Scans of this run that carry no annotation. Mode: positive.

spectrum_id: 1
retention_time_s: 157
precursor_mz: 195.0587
peak_list:
  83.0112: 0.06
  91.0069: 0.04
  108.9953: 0.04
  110.0284: 0.22
  120.9884: 0.02
  123.0027: 0.13
  133.0141: 0.03
  135.0542: 0.04
  138.0285: 1.00
  139.0315: 0.06
  176.0389: 0.02
  193.0207: 0.25
  195.0589: 0.31

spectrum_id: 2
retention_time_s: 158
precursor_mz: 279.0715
peak_list:
  70.0127: 0.10
  86.0478: 0.21
  92.0026: 0.22
  95.9983: 0.09
  108.0009: 0.60
  120.0397: 0.53
  122.0286: 0.11
  124.0467: 1.00
  144.9921: 0.13
  149.0725: 0.10
  155.9767: 0.48
  166.0537: 0.10
  177.0233: 0.18
  186.0035: 0.18
  204.0162: 0.46
  213.0864: 0.23
  221.0554: 0.35
  279.0744: 0.10

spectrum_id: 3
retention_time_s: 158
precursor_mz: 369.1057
peak_list:
  116.9917: 0.09
  144.9919: 0.55
  145.9957: 0.06
  149.0237: 0.08
  177.0235: 1.00
  178.0269: 0.13

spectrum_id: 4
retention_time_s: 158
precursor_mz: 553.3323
peak_list:
  70.0126: 0.05
  130.0107: 0.03
  147.0403: 0.19
  166.0642: 0.04
  169.1009: 0.03
  170.0853: 0.09
  177.0234: 0.30
  183.1189: 0.15
  197.1002: 0.03
  211.1176: 0.29
  212.1205: 0.03
  227.0773: 0.05
  244.1065: 1.00
  245.1095: 0.13
  310.1959: 0.04
  343.1844: 0.03
  551.3272: 0.06
  553.3323: 0.10

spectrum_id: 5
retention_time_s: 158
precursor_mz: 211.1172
peak_list:
  70.0126: 0.34
  86.0480: 0.23
  98.0137: 0.31
  114.0494: 0.21
  121.0411: 0.19
  123.9997: 0.21
  135.0524: 0.20
  136.0615: 0.39
  137.0699: 0.42
  138.0900: 0.33
  149.0719: 0.30
  150.0190: 0.27
  154.0385: 1.00
  160.0654: 0.20
  161.0733: 0.20
  183.1193: 0.26
  193.1045: 0.21
  211.1166: 0.52

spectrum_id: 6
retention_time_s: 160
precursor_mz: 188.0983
peak_list:
  79.0044: 0.76
  81.0202: 0.31
  83.0363: 0.74
  91.0068: 0.37
  97.0550: 0.47
  100.0675: 0.34
  107.0407: 0.64
  122.0198: 0.56
  124.0723: 0.37
  125.0562: 0.56
  135.0424: 0.30
  142.0862: 0.26
  144.0437: 1.00
  146.0234: 0.32
  147.0314: 0.33
  160.0422: 0.36
  172.0435: 0.26
  186.0629: 0.29

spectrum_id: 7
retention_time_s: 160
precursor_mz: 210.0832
peak_list:
  70.0125: 0.91
  71.9924: 0.19
  114.0495: 0.82
  120.0396: 0.32
  121.0359: 0.31
  135.0534: 0.27
  136.0617: 0.82
  137.0695: 0.81
  138.0901: 0.81
  145.0391: 0.22
  149.0711: 0.39
  154.0389: 1.00
  160.0647: 0.43
  164.0376: 0.27
  166.0902: 0.27
  175.0920: 0.37
  183.1189: 0.37
  193.1042: 0.36

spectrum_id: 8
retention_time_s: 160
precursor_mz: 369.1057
peak_list:
  86.0488: 0.03
  116.9920: 0.10
  136.0376: 0.03
  144.9920: 0.54
  145.9962: 0.04
  149.0250: 0.08
  162.0214: 0.03
  163.0055: 0.14
  170.0855: 0.04
  176.0385: 0.03
  177.0233: 1.00
  178.0261: 0.11
  180.0732: 0.04
  182.0687: 0.04
  187.0689: 0.03
  214.0802: 0.04
  220.0943: 0.03
  367.1557: 0.08

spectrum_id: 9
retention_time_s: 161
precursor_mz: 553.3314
peak_list:
  70.0126: 0.10
  86.0471: 0.15
  147.0406: 0.23
  163.0049: 0.13
  166.0638: 0.36
  177.0232: 0.22
  183.1191: 0.20
  197.1000: 0.10
  211.1172: 0.33
  229.1047: 0.65
  244.1061: 1.00
  245.1096: 0.14
  342.1997: 0.26
  364.1734: 0.14
  550.2286: 0.14
  551.2255: 0.18
  551.2596: 0.16
  551.3248: 0.22

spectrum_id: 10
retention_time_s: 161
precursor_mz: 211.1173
peak_list:
  70.0127: 1.00
  71.9926: 0.23
  98.0145: 0.14
  110.0177: 0.10
  114.0492: 0.59
  127.0467: 0.08
  136.0621: 0.19
  137.0701: 0.19
  138.0901: 0.76
  153.0303: 0.11
  154.0390: 0.78
  155.0419: 0.11
  155.1189: 0.10
  166.0897: 0.24
  167.0364: 0.11
  183.1189: 0.27
  194.0875: 0.10
  211.1173: 0.91

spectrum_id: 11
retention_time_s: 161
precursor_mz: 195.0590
peak_list:
  83.0108: 0.04
  107.0167: 0.08
  108.9971: 0.03
  110.0280: 0.16
  121.0348: 0.14
  122.0431: 0.21
  123.0026: 0.08
  123.0510: 0.26
  135.0536: 0.10
  136.0612: 0.05
  138.0285: 0.72
  139.0323: 0.04
  139.0486: 0.04
  149.0717: 1.00
  150.0750: 0.08
  177.0703: 0.05
  193.0199: 0.04
  195.0595: 0.23

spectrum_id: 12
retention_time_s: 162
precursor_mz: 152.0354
peak_list:
  79.0045: 0.23
  80.9834: 0.04
  95.9983: 0.31
  104.0048: 0.09
  104.9964: 0.08
  106.0212: 0.54
  108.0008: 0.08
  109.0084: 0.07
  111.9971: 0.05
  116.0079: 0.07
  117.0153: 0.24
  122.0200: 0.08
  123.0151: 0.05
  132.0056: 0.04
  133.0135: 0.75
  134.0215: 1.00
  135.0252: 0.08
  152.0350: 0.10

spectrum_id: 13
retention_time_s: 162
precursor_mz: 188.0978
peak_list:
  107.0307: 0.21
  118.0235: 1.00
  119.0303: 0.16
  122.0185: 0.19
  125.0554: 0.11
  130.0256: 0.18
  132.0412: 0.14
  144.0447: 0.76
  145.0489: 0.20
  146.0254: 0.26
  147.0327: 0.27
  159.0337: 0.11
  159.0596: 0.15
  160.0418: 0.25
  161.0505: 0.18
  162.0566: 0.15
  173.0521: 0.14
  186.0630: 0.15

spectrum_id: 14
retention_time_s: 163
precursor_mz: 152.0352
peak_list:
  79.0042: 0.19
  80.9838: 0.05
  91.0070: 0.06
  95.9986: 0.35
  104.0051: 0.08
  105.0035: 0.10
  106.0210: 0.53
  107.0247: 0.07
  108.0016: 0.12
  109.0090: 0.11
  110.0158: 0.05
  111.9973: 0.08
  117.0160: 0.29
  122.0195: 0.10
  133.0136: 0.78
  134.0214: 1.00
  135.0265: 0.10
  152.0358: 0.18

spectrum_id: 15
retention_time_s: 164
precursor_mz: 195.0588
peak_list:
  83.0111: 0.06
  103.0091: 0.03
  107.0290: 0.12
  108.9956: 0.04
  110.0279: 0.26
  121.0343: 0.04
  122.0424: 0.06
  123.0022: 0.13
  123.0515: 0.06
  134.0214: 0.05
  135.0534: 0.04
  138.0286: 1.00
  139.0324: 0.04
  148.0390: 0.03
  149.0716: 0.23
  176.0388: 0.03
  193.0203: 0.04
  195.0584: 0.34

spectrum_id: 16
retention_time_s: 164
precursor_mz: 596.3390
peak_list:
  86.0487: 0.19
  127.0467: 0.37
  155.0466: 1.00
  163.0050: 0.25
  169.1014: 0.24
  183.1187: 0.21
  197.1003: 0.20
  211.1165: 0.20
  214.0823: 0.22
  226.1293: 0.18
  254.1273: 0.24
  272.1402: 0.45
  329.1675: 0.46
  593.2483: 0.23
  594.2059: 0.29
  594.2510: 0.36
  594.2983: 0.28
  596.3380: 0.41

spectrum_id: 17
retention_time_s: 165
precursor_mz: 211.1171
peak_list:
  70.0128: 0.75
  71.9927: 0.14
  80.9841: 0.12
  98.0145: 0.51
  105.0262: 0.46
  114.0491: 0.51
  135.0533: 0.17
  137.0710: 0.14
  138.0900: 0.73
  149.0710: 0.25
  153.0286: 0.12
  154.0388: 0.69
  161.0735: 0.52
  166.0889: 0.17
  167.0361: 0.15
  183.1189: 0.34
  196.0483: 0.13
  211.1181: 1.00

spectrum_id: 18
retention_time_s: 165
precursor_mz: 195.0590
peak_list:
  83.0116: 0.06
  107.0288: 0.07
  108.9965: 0.03
  110.0281: 0.23
  121.0354: 0.04
  122.0196: 0.04
  122.0435: 0.05
  123.0025: 0.11
  123.0513: 0.05
  134.0218: 0.03
  135.0540: 0.04
  138.0288: 1.00
  139.0313: 0.07
  148.0413: 0.02
  149.0716: 0.24
  150.0747: 0.02
  195.0591: 0.30

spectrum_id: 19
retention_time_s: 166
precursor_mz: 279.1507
peak_list:
  86.0483: 0.15
  95.9990: 0.14
  108.0007: 0.18
  120.0399: 1.00
  121.0412: 0.12
  148.0398: 0.14
  150.0196: 0.22
  150.0543: 0.14
  160.0413: 0.14
  166.0528: 0.14
  176.0389: 0.13
  177.0240: 0.13
  190.0569: 0.17
  218.0557: 0.13
  221.0560: 0.26
  232.1111: 0.13
  277.1059: 0.15
  277.1399: 0.14

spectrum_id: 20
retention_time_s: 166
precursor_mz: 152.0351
peak_list:
  79.0045: 0.15
  80.9855: 0.07
  82.9641: 0.14
  95.9987: 0.19
  106.0212: 0.42
  108.0002: 0.06
  109.0099: 0.09
  110.0173: 0.24
  116.0065: 0.09
  117.0143: 0.15
  125.0571: 0.06
  126.0158: 0.10
  133.0133: 0.58
  134.0213: 1.00
  136.0373: 0.07
  150.0190: 0.07
  150.0561: 0.06
  152.0361: 0.23

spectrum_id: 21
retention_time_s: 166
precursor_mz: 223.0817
peak_list:
  121.0361: 0.58
  122.0446: 0.27
  133.0362: 0.74
  135.0535: 0.64
  136.0378: 0.55
  144.0455: 0.31
  145.0409: 0.32
  147.0564: 0.33
  160.0421: 0.30
  162.0575: 0.30
  163.0531: 0.66
  163.0889: 1.00
  164.0369: 0.45
  176.0406: 0.29
  178.0547: 0.69
  178.0911: 0.50
  179.0883: 0.28
  206.0910: 0.35

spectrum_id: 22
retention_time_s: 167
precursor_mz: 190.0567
peak_list:
  108.0009: 0.20
  118.0235: 0.19
  119.0306: 0.10
  122.0196: 0.12
  125.0075: 0.09
  134.0220: 0.18
  144.0437: 0.20
  146.0244: 0.18
  147.0317: 1.00
  148.0385: 0.32
  160.0420: 0.13
  161.0483: 0.09
  162.0216: 0.21
  162.0576: 0.29
  172.0442: 0.09
  188.0404: 0.10
  188.0763: 0.14
  190.0570: 0.72

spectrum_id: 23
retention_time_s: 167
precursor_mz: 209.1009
peak_list:
  70.0125: 0.09
  121.0358: 0.07
  135.0548: 0.18
  137.0334: 0.11
  137.0695: 0.09
  138.0910: 0.06
  146.0481: 0.11
  147.0547: 0.08
  148.0391: 0.06
  149.0714: 0.38
  150.0790: 0.14
  154.0389: 0.07
  161.0735: 1.00
  162.0772: 0.10
  163.0900: 0.11
  179.0870: 0.07
  195.0631: 0.10
  209.0980: 0.11

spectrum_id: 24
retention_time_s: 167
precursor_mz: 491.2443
peak_list:
  70.0124: 0.39
  86.0479: 0.21
  110.0271: 0.24
  120.0396: 0.31
  136.0379: 0.38
  183.1195: 0.33
  189.0254: 0.17
  190.0583: 0.19
  197.0995: 0.17
  201.0958: 0.18
  211.1170: 0.31
  233.1054: 0.34
  261.1041: 0.22
  263.1186: 1.00
  264.1214: 0.20
  488.1907: 0.38
  488.2230: 0.36
  489.2191: 0.50

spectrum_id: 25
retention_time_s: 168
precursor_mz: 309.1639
peak_list:
  80.9841: 1.00
  96.0003: 0.24
  108.0009: 0.26
  122.0192: 0.26
  136.0379: 0.33
  144.0457: 0.24
  150.0553: 0.70
  154.0873: 0.38
  168.0692: 0.32
  173.0520: 0.25
  174.0578: 0.26
  176.0388: 0.40
  177.0716: 0.28
  190.0568: 0.26
  266.0955: 0.29
  307.1481: 0.56
  307.1847: 0.36
  309.1614: 0.49

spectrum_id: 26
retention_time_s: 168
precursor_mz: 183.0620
peak_list:
  79.9991: 0.03
  108.0016: 0.04
  111.0025: 0.03
  115.0123: 0.32
  121.0354: 0.09
  122.0426: 0.07
  126.9983: 0.03
  133.0366: 0.05
  135.0528: 0.07
  139.0011: 0.05
  141.0166: 0.04
  142.0280: 0.09
  147.0564: 0.05
  148.0630: 0.07
  163.0890: 0.09
  167.0290: 0.04
  168.0353: 0.09
  183.0610: 1.00

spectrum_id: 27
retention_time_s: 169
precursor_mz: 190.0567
peak_list:
  91.0071: 0.04
  95.0029: 0.33
  95.9989: 0.08
  108.0009: 0.43
  109.0087: 0.17
  118.0237: 0.08
  133.0137: 0.20
  134.0203: 0.04
  144.0433: 0.07
  146.0241: 0.44
  147.0315: 0.24
  148.0394: 0.19
  160.0420: 0.07
  162.0580: 0.07
  172.0439: 0.05
  188.0411: 0.08
  188.0778: 0.04
  190.0570: 1.00

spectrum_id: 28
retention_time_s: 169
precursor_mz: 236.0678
peak_list:
  108.0013: 0.10
  120.0033: 0.24
  121.0103: 0.08
  122.0189: 0.16
  133.0135: 0.21
  134.0211: 0.11
  144.0438: 0.10
  146.0244: 0.18
  147.0317: 0.44
  148.0034: 0.85
  148.0389: 0.38
  149.0107: 0.25
  154.0300: 0.06
  160.0403: 0.09
  162.0581: 0.74
  172.0437: 0.27
  190.0567: 1.00
  191.0602: 0.12

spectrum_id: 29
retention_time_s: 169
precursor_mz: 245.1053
peak_list:
  108.0010: 0.31
  120.0397: 0.73
  130.0267: 0.26
  132.0418: 0.50
  136.0380: 0.25
  144.0445: 0.25
  146.0243: 0.56
  154.0390: 1.00
  159.0580: 0.64
  160.0417: 0.32
  170.0282: 0.27
  172.0805: 0.26
  188.0418: 0.59
  200.0784: 0.22
  202.0590: 0.21
  229.0483: 0.79
  243.0913: 0.26
  245.1082: 0.34

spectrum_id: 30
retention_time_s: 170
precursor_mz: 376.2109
peak_list:
  86.0482: 0.09
  95.9987: 0.06
  110.0261: 0.06
  120.0395: 0.15
  121.0474: 0.10
  122.0211: 0.05
  148.0399: 0.13
  150.0199: 0.07
  190.0573: 0.07
  195.0582: 0.06
  230.0913: 0.06
  233.1410: 1.00
  234.1437: 0.16
  235.1210: 0.28
  279.1505: 0.09
  374.1498: 0.22
  374.1797: 0.17
  376.2106: 0.38

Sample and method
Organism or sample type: Paenibacillus peoriae
Acquired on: impact HD
Preparation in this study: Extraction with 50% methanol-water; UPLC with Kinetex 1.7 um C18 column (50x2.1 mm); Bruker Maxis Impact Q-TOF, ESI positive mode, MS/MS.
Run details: time: day 0; material: ground coffee culture extract; extract: 50% methanol in water
Project: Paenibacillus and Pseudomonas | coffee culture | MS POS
